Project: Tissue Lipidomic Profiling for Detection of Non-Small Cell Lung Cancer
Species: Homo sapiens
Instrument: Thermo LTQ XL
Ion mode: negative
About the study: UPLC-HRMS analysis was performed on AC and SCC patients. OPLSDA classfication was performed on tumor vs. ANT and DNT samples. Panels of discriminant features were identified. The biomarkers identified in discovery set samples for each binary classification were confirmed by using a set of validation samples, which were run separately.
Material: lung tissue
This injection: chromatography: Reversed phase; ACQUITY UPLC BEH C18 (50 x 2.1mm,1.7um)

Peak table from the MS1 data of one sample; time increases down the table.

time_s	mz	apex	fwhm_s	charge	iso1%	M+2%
762	327.2534	3.0e4	44	-	-	-
762	112.9692	2.8e4	13	-	-	-
762	134.0456	2.8e4	8	-	-	-
763	906.6327	1.4e5	19	-	-	-
763	224.0267	1.1e5	22	-	-	-
763	1084.7109	2.9e4	15	-	-	-
763	112.9711	2.8e4	16	-	-	-
764	592.5654	1.1e5	20	1	51	-
764	314.0775	8.3e4	15	-	-	-
764	132.0286	6.0e4	60	-	-	-
764	169.0856	4.1e4	20	-	-	-
764	256.9543	3.5e4	8	-	-	-
766	178.9764	2.2e5	224	-	-	-
766	240.0577	9.2e4	15	-	-	-
766	792.5857	6.3e4	16	-	-	-
766	149.9753	3.6e4	38	-	-	-
766	899.6849	3.2e4	14	-	-	-
766	820.5861	3.1e4	30	-	-	-
767	970.7181	6.6e4	26	-	-	-
767	792.5534	5.5e4	8	-	-	-
767	163.0216	3.9e4	90	-	-	-
767	744.5885	3.1e4	6	-	-	-
767	776.5957	2.9e4	7	-	-	-
768	677.5832	6.6e4	16	1	57	-
768	1171.7921	5.5e4	13	-	-	-
768	207.9161	4.2e4	42	-	-	-
768	135.9694	3.3e4	7	-	-	-
768	207.9749	3.2e4	13	-	-	-
768	818.6248	3.1e4	13	-	-	-
769	772.6386	1.8e5	14	-	-	-
769	831.7415	8.6e4	41	-	-	-
769	163.0386	3.2e4	21	-	-	-
769	197.0090	3.2e4	8	-	-	-
770	641.5813	8.3e4	41	-	-	-
770	846.6009	5.0e4	7	-	-	-
770	109.9979	3.9e4	37	-	-	-
770	908.6380	3.7e4	16	-	-	-
770	887.6565	3.7e4	13	-	-	-
770	166.0244	3.5e4	27	-	-	-
770	158.9771	3.3e4	120	-	-	-
771	1170.2890	8.2e4	21	-	-	-
771	901.6534	4.2e4	27	-	-	-
771	646.6039	3.6e4	20	-	-	-
771	823.6342	2.8e4	8	-	-	-
772	117.0176	5.6e4	34	-	-	-
772	171.0649	4.4e4	56	-	-	-
772	112.0023	3.9e4	72	-	-	-
772	150.0010	3.1e4	25	-	-	-
772	944.7027	2.9e4	6	-	-	-
772	788.6189	2.7e4	8	-	-	-
772	169.0501	2.6e4	7	-	-	-
774	715.5452	4.0e4	14	-	-	-
774	732.6119	3.7e4	21	-	-	-
774	171.1012	3.5e4	29	-	-	-
774	143.0347	3.1e4	7	-	-	-
774	127.0384	3.1e4	22	-	-	-
774	167.0358	2.9e4	23	-	-	-
775	729.6114	1.6e5	23	-	-	-
775	163.0022	5.2e4	51	-	-	-
775	158.0345	4.7e4	46	-	-	-
775	135.0184	4.5e4	20	-	-	-
775	824.5809	4.1e4	12	-	-	-
775	109.0027	3.6e4	24	-	-	-
776	735.6318	5.1e4	25	-	-	-
776	176.9928	2.9e4	17	-	-	-
777	1171.2914	7.1e4	26	-	-	-
777	734.6288	5.9e4	21	-	-	-
777	129.0541	5.8e4	57	-	-	-
777	180.9720	5.8e4	84	-	-	-
777	117.0540	3.8e4	12	-	-	-
777	717.5601	3.0e4	20	-	-	-
778	762.6256	3.6e4	13	-	-	-
778	130.0493	3.3e4	9	-	-	-
779	862.6416	3.9e4	13	-	-	-
779	149.0228	3.3e4	22	-	-	-
779	125.0228	3.0e4	10	-	-	-
779	283.2633	2.7e4	10	-	-	-
781	644.5961	2.3e5	40	-	-	-
781	764.6030	8.5e4	29	-	-	-
781	730.6154	7.9e4	21	-	-	-
781	868.6437	4.1e4	14	-	-	-
782	787.6191	6.6e4	9	-	-	-
782	184.0250	4.6e4	11	-	-	-
782	138.0082	3.7e4	29	-	-	-
782	255.2322	3.6e4	11	-	-	-
782	213.9883	3.2e4	30	-	-	-
783	137.0340	3.6e4	25	-	-	-
784	765.6058	5.8e4	27	-	-	-
784	142.0395	4.2e4	30	-	-	-
784	112.9976	3.9e4	136	-	-	-
784	822.6345	3.6e4	11	-	-	-
784	171.0298	2.8e4	13	-	-	-
787	618.5809	1.1e5	25	-	-	-
787	703.5983	7.9e4	22	1	39	-
787	658.5620	3.6e4	9	-	-	-
787	144.0650	3.0e4	15	-	-	-
787	162.8919	2.9e4	17	-	-	-
787	250.1441	2.7e4	7	-	-	-
789	667.0605	3.7e4	17	-	-	-
790	769.6216	5.2e5	21	1	54	-
790	708.5963	5.0e5	34	-	-	-
790	738.5850	8.0e4	18	1	64	-
790	666.0585	5.3e4	24	-	-	-
790	143.0697	3.1e4	6	-	-	-
790	230.0307	3.0e4	22	-	-	-
791	849.6466	5.5e4	48	-	-	-
791	694.6160	3.9e4	30	-	-	-
791	133.0391	3.4e4	15	-	-	-
791	184.0140	3.1e4	10	-	-	-
792	619.5845	6.1e4	23	-	-	-
792	846.6581	5.7e4	8	-	-	-
792	788.6199	4.1e4	15	-	-	-
792	185.0806	4.0e4	16	-	-	-
792	506.3345	3.1e4	5	-	-	-
794	169.0856	3.3e4	26	-	-	-
795	848.6491	9.2e4	26	-	-	-
795	221.1535	6.2e4	35	-	-	-
795	636.5550	4.3e4	10	-	-	-
795	158.0808	4.1e4	41	-	-	-
795	830.6440	3.4e4	10	-	-	-
795	125.0228	3.2e4	9	-	-	-
795	311.2010	3.1e4	13	-	-	-
796	126.9688	4.9e5	278	-	-	-
796	990.7079	3.0e5	40	1	62	-
796	656.5590	2.8e5	31	1	42	-
796	870.6636	2.4e5	52	1	51	-
796	860.6376	2.2e5	41	1	49	-
796	899.6453	2.2e5	53	-	-	-
796	158.9740	1.9e5	28	-	-	-
796	835.6249	1.8e5	27	-	-	-
796	709.5986	1.7e5	29	-	-	-
796	890.6384	1.3e5	18	1	61	-
796	235.9251	1.0e5	17	-	-	-
796	136.8615	9.4e4	7	-	-	-
796	458.4206	7.1e4	35	-	-	-
796	706.5910	6.9e4	19	-	-	-
796	733.6079	3.9e4	26	-	-	-
796	700.6078	3.2e4	5	-	-	-
798	743.6057	2.6e5	13	1	50	19
798	670.5978	1.7e5	20	1	47	-
798	757.5927	1.5e5	16	-	-	-
798	784.6084	1.3e5	20	1	65	-
798	893.6637	1.3e5	6	1	87	43
798	873.6673	1.1e5	10	1	85	-
798	862.6731	8.5e4	12	-	-	-
798	1170.2876	7.7e4	17	2	131	-
798	919.6251	7.4e4	21	-	-	-
798	947.5287	4.3e4	9	-	-	-
799	922.6556	5.1e5	7	1	52	23
799	771.6344	3.9e5	19	-	-	-
799	645.5997	1.3e5	40	-	-	-
799	907.6363	1.0e5	12	-	-	-
799	1181.7938	7.9e4	8	-	-	-
799	176.9928	7.6e4	15	-	-	-
799	726.6233	7.2e4	27	-	-	-
799	858.5913	6.1e4	25	-	-	-
799	776.5979	5.1e4	10	-	-	-
799	698.5118	4.8e4	27	-	-	-
799	172.6519	4.5e4	34	-	-	-
801	133.9980	5.2e5	14	-	-	-
801	716.6187	4.9e5	19	1	58	15
801	610.5400	2.2e5	26	-	-	-
801	926.6649	2.1e5	68	-	-	-
801	696.6138	1.6e5	33	1	64	-
801	886.6525	1.4e5	15	1	57	-
801	808.6649	1.3e5	12	1	62	-
801	792.5826	1.3e5	14	1	59	-
801	423.3261	1.1e5	23	-	-	-
801	716.5575	1.0e5	12	1	54	-
801	698.9094	7.8e4	33	-	-	-
801	868.6432	7.6e4	23	-	-	-
801	863.6835	7.6e4	19	-	-	-
801	802.5953	4.0e4	10	-	-	-
802	848.6152	4.3e5	15	1	62	-
802	746.5643	3.6e5	16	1	50	15
802	767.5414	3.2e5	31	1	54	-
802	742.5742	3.1e5	16	1	53	-
802	800.6072	2.9e5	17	-	-	-
802	716.5227	2.0e5	36	-	-	-
802	770.5689	1.3e5	27	-	-	-
802	775.9502	1.1e5	25	2	67	-
802	762.5646	7.5e4	16	-	-	-
802	960.0254	6.4e4	9	-	-	-
802	116.9268	6.3e4	39	-	-	-
802	947.0255	6.2e4	10	-	-	-
802	269.2116	4.5e4	21	-	-	-
802	532.9238	4.2e4	23	-	-	-
803	1185.7335	2.8e5	19	1	79	-
803	893.6975	2.7e5	9	1	34	-
803	1154.7753	2.2e5	15	1	68	29
803	367.2632	2.0e5	20	-	-	-
803	821.6293	1.9e5	12	-	-	-
803	778.4634	1.8e5	29	-	-	-
803	843.6570	1.8e5	23	-	-	-
803	900.6485	1.3e5	48	-	-	-
803	946.6882	1.3e5	14	1	73	-
803	187.0962	1.2e5	15	-	-	-
803	817.6429	1.1e5	20	-	-	-
803	768.5901	9.1e4	21	-	-	-
803	714.6237	8.8e4	8	-	-	-
803	762.9428	8.4e4	14	2	106	-
803	1019.7356	8.3e4	19	-	-	-
803	481.3313	8.1e4	11	-	-	-
803	910.6516	4.0e4	39	-	-	-
804	637.5877	5.4e5	9	-	-	-
804	1166.7770	4.1e5	9	1	58	45
804	191.0185	2.9e5	27	-	-	-
804	792.6135	1.7e5	17	1	52	62
804	783.9648	1.5e5	10	2	84	-
804	459.3256	1.5e5	24	1	47	-
804	782.6497	1.4e5	9	1	62	-
804	790.5943	1.2e5	34	-	-	-
804	803.5741	8.0e4	29	-	-	-
804	892.6039	7.8e4	21	-	-	-
804	938.6836	6.9e4	10	-	-	-
804	215.0196	5.5e4	39	-	-	-
805	145.9980	5.0e5	9	-	-	-
805	818.6274	4.6e5	15	1	65	28
805	856.6082	2.2e5	31	-	-	-
805	1198.8013	1.9e5	12	1	79	-
805	854.5903	1.6e5	22	1	43	-
805	505.3312	1.2e5	17	-	-	-
805	912.6693	1.0e5	19	-	-	-
805	611.5433	9.5e4	35	-	-	-
805	138.0181	9.2e4	206	-	-	-
805	891.5952	5.6e4	14	-	-	-
805	792.5527	5.5e4	26	-	-	-
808	742.5379	5.3e5	31	-	-	-
808	920.6752	3.0e5	10	1	53	-
808	136.9977	1.8e5	110	-	-	-
808	835.5315	1.4e5	26	-	-	-
808	992.7177	9.7e4	14	-	-	-
808	764.5803	9.1e4	21	-	-	-
808	811.6676	7.9e4	7	-	-	-
808	840.6111	7.1e4	31	-	-	-
808	381.2789	4.7e4	21	-	-	-
808	248.9724	4.6e4	27	-	-	-
808	100.9319	3.3e4	18	-	-	-
809	894.6203	5.4e5	13	1	68	-
809	863.5639	5.2e5	30	1	57	-
809	831.6096	4.6e5	10	-	-	-
809	868.6052	3.5e5	30	1	48	-
809	866.5881	3.4e5	21	1	43	-
809	668.5741	3.4e5	15	-	-	-
809	778.6162	3.3e5	7	-	-	-
809	700.6012	2.8e5	9	1	52	44
809	814.5586	2.3e5	33	-	-	-
809	903.7160	1.8e5	10	1	83	-
809	727.6206	1.5e5	12	1	59	-
809	1178.7775	1.3e5	15	1	73	-
809	1080.7343	1.2e5	7	-	-	-
809	1079.7307	1.0e5	17	-	-	-
809	769.5562	9.9e4	27	-	-	-
809	834.5269	9.7e4	27	-	-	-
809	901.6589	9.0e4	16	-	-	-
809	939.6799	8.5e4	8	-	-	-
809	820.5921	8.2e4	8	-	-	-
809	762.5292	7.6e4	29	-	-	-
809	791.5970	7.1e4	25	-	-	-
809	211.1531	7.1e4	11	-	-	-
809	668.6078	5.3e4	8	-	-	-
809	763.9459	4.9e4	13	-	-	-
809	769.9498	4.9e4	12	-	-	-
810	749.5321	3.4e5	36	-	-	-
810	802.5592	1.8e5	21	1	42	-
810	699.4964	1.5e5	46	1	55	-
810	836.5406	1.4e5	29	-	-	-
810	760.5124	1.4e5	32	-	-	-
810	840.5714	1.2e5	35	-	-	-
810	1177.7975	1.1e5	14	-	-	-
810	795.5722	1.0e5	36	-	-	-
810	801.6119	9.9e4	12	-	-	-
810	835.6435	9.5e4	8	-	-	-
810	920.6348	9.3e4	11	-	-	-
810	632.5975	8.4e4	18	-	-	-
810	882.6223	6.9e4	27	1	65	-
810	805.6352	6.5e4	27	-	-	-
811	786.5276	4.6e5	32	1	47	-
811	785.6508	4.2e5	10	1	51	-
811	913.6618	4.1e5	10	1	56	-
811	1004.7242	2.7e5	10	1	70	-
811	1187.7463	2.7e5	21	1	79	33
811	861.5486	2.1e5	28	1	61	-
811	796.5819	8.8e4	26	-	-	-
811	889.6991	7.7e4	12	-	-	-
811	211.4200	5.3e4	8	-	-	-
811	506.3340	4.9e4	7	-	-	-
812	684.6133	5.6e5	10	1	41	-
812	720.5752	3.9e5	7	1	36	-
812	726.5434	3.5e5	42	-	-	-
812	695.5937	3.4e5	12	1	39	-
812	838.5587	3.3e5	32	-	-	-
812	669.5771	3.0e5	10	1	42	19
812	810.5273	2.7e5	34	1	57	-
812	642.5588	1.7e5	8	1	43	-
812	1152.7616	1.7e5	27	1	80	-
812	694.5950	9.1e4	20	-	-	-
812	836.6487	9.1e4	7	-	-	-
812	1036.7473	8.7e4	11	-	-	-
812	1170.7883	6.5e4	8	-	-	-
812	777.6043	6.2e4	10	-	-	-
812	606.5819	6.1e4	7	-	-	-
812	1161.7312	5.3e4	13	-	-	-
812	102.5211	4.8e4	6	-	-	-
812	338.1966	4.4e4	34	-	-	-
812	666.0576	3.9e4	9	-	-	-
814	133.9979	5.0e5	9	1	13	-
814	752.5990	1.2e5	13	1	49	-
814	788.5826	6.6e4	23	-	-	-
814	841.5763	6.4e4	33	-	-	-
815	224.0265	4.8e5	9	-	-	-
815	820.6426	4.4e5	11	1	55	-
815	314.0768	4.0e5	9	-	-	-
815	225.0241	3.4e5	7	-	-	-
815	240.0575	3.3e5	7	-	-	-
815	803.6265	2.9e5	28	-	-	-
815	166.0390	2.8e5	7	-	-	-
815	948.7039	2.4e5	22	1	67	-
815	315.0742	2.4e5	9	-	-	-
815	241.0556	2.2e5	9	-	-	-
815	150.0076	1.6e5	7	-	-	-
815	850.6296	1.3e5	11	1	57	-
815	298.0457	1.2e5	22	-	-	-
815	865.5742	1.1e5	29	-	-	-
815	151.0048	1.1e5	3	-	-	-
815	135.0467	1.0e5	5	-	-	-
815	717.5257	9.4e4	27	-	-	-
815	951.2310	6.3e4	5	-	-	-
817	743.5418	2.8e5	35	-	-	-
817	812.5425	2.6e5	37	1	51	-
817	890.6925	2.2e5	11	1	51	-
817	831.5951	2.0e5	10	-	-	-
817	837.5470	9.3e4	27	-	-	-
817	299.0432	6.9e4	7	-	-	-
817	699.5873	4.5e4	9	-	-	-
817	725.6039	4.4e4	11	-	-	-
818	708.6151	4.9e5	14	-	-	-
818	772.5490	1.3e5	28	-	-	-
818	671.4647	1.1e5	31	-	-	-
818	812.6150	1.0e5	19	-	-	-
818	912.5940	4.6e4	11	-	-	-
819	868.6866	2.1e5	9	1	56	-
819	790.9741	1.8e5	8	2	86	-
819	856.6627	1.8e5	12	-	-	-
819	839.5613	1.4e5	43	-	-	-
819	836.6145	1.3e5	5	-	-	-
819	804.6304	1.3e5	34	-	-	-
819	960.0241	9.7e4	9	-	-	-
819	662.6081	7.6e4	10	-	-	-
819	600.4983	7.5e4	12	-	-	-
819	902.7043	7.5e4	7	-	-	-
819	215.0196	5.8e4	5	-	-	-
819	468.1349	4.7e4	9	-	-	-
819	204.0039	4.2e4	9	-	-	-
821	187.9405	2.1e5	26	-	-	-
821	786.5996	2.0e5	7	1	58	-
821	1034.7360	1.6e5	8	1	52	-
821	723.4934	1.5e5	34	1	61	-
821	884.6385	1.4e5	17	-	-	-
821	1134.7873	1.2e5	5	-	-	-
821	131.2016	1.0e5	8	-	-	-
821	131.1987	9.6e4	8	-	-	-
821	647.4642	9.1e4	55	-	-	-
821	131.3132	7.2e4	5	-	-	-
821	131.3102	6.2e4	5	-	-	-
822	701.5337	2.0e5	44	-	-	-
822	624.5928	2.0e5	10	-	-	-
822	910.6580	1.8e5	8	-	-	-
822	796.6266	1.6e5	5	-	-	-
822	221.1535	6.0e4	9	-	-	-
823	728.6397	4.2e5	10	1	42	-
823	888.6678	3.3e5	9	1	54	-
823	914.6844	2.2e5	13	-	-	-
823	1044.7554	1.7e5	5	-	-	-
823	673.4806	1.6e5	49	-	-	-
823	136.0136	1.2e5	50	-	-	-
823	953.6904	9.2e4	5	-	-	-
823	831.6119	9.0e4	10	-	-	-
823	155.0083	7.2e4	20	-	-	-
824	759.6071	3.2e5	9	-	-	-
824	862.6551	1.4e5	15	-	-	-
824	849.6954	1.2e5	9	-	-	-
824	925.7071	1.1e5	20	-	-	-
824	208.0252	7.0e4	18	-	-	-
826	794.5688	2.6e5	38	-	-	-
826	173.4067	1.3e5	11	-	-	-
826	1006.7241	9.0e4	20	-	-	-
826	813.6183	8.0e4	14	-	-	-
828	849.6602	4.7e5	18	1	45	-
828	810.6310	4.6e5	13	1	32	-
828	1055.7313	3.0e5	9	1	59	-
828	214.9241	3.0e5	10	-	-	-
828	173.1559	2.6e5	11	-	-	-
828	731.6283	2.1e5	11	-	-	-
828	736.6445	1.8e5	12	-	-	-
828	903.7165	1.8e5	11	1	79	-
828	689.6194	1.8e5	9	-	-	-
828	804.5810	1.5e5	15	-	-	-
828	815.5618	1.2e5	47	-	-	-
828	864.7042	1.0e5	7	-	-	-
